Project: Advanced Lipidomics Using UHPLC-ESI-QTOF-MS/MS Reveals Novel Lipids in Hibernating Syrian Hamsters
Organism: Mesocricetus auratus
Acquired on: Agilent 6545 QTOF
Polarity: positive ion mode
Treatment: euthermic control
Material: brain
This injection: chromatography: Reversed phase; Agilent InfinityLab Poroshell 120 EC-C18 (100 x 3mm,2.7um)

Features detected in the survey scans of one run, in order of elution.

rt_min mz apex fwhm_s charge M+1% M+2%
11.39 313.274 1.7e3 8 - - -
11.39 596.575 1.2e3 8 - - -
11.39 744.554 1.1e3 7 - - -
11.39 744.631 1.0e3 7 - - -
11.39 610.514 9.3e2 4 - - -
11.39 230.248 7.9e2 99 - - -
11.41 870.669 4.2e3 6 1 59 -
11.41 655.470 3.9e3 6 1 38 -
11.41 617.513 2.7e3 7 1 45 -
11.41 450.341 1.1e3 53 - - -
11.41 835.605 9.5e2 8 - - -
11.43 104.107 3.2e3 8 - - -
11.43 783.101 2.9e3 5 - - -
11.43 817.691 2.6e3 10 1 59 -
11.43 1350.124 2.5e3 4 - - -
11.43 930.544 1.4e3 6 1 53 -
11.43 1490.149 1.3e3 5 - - -
11.43 767.574 1.2e3 5 - - -
11.43 327.381 8.5e2 94 - - -
11.43 819.575 8.0e2 4 - - -
11.44 869.560 6.0e3 8 1 49 17
11.44 842.541 3.9e3 6 1 39 36
11.44 1582.220 3.1e3 5 1 103 -
11.44 1546.173 2.2e3 5 - - -
11.44 628.356 2.0e3 12 - - -
11.44 732.589 1.8e3 7 - - -
11.44 948.588 1.7e3 7 1 62 -
11.44 609.593 1.5e3 9 - - -
11.44 824.575 1.4e3 5 - - -
11.44 964.582 1.4e3 5 - - -
11.44 972.531 1.3e3 4 - - -
11.44 891.579 1.2e3 6 - - -
11.44 836.686 1.1e3 8 - - -
11.44 942.616 9.9e2 4 - - -
11.44 389.397 8.8e2 28 - - -
11.44 363.311 8.7e2 39 - - -
11.44 877.587 8.5e2 4 - - -
11.46 667.646 5.1e3 6 1 57 -
11.46 796.109 1.1e3 4 - - -
11.48 1608.234 4.9e3 4 1 102 44
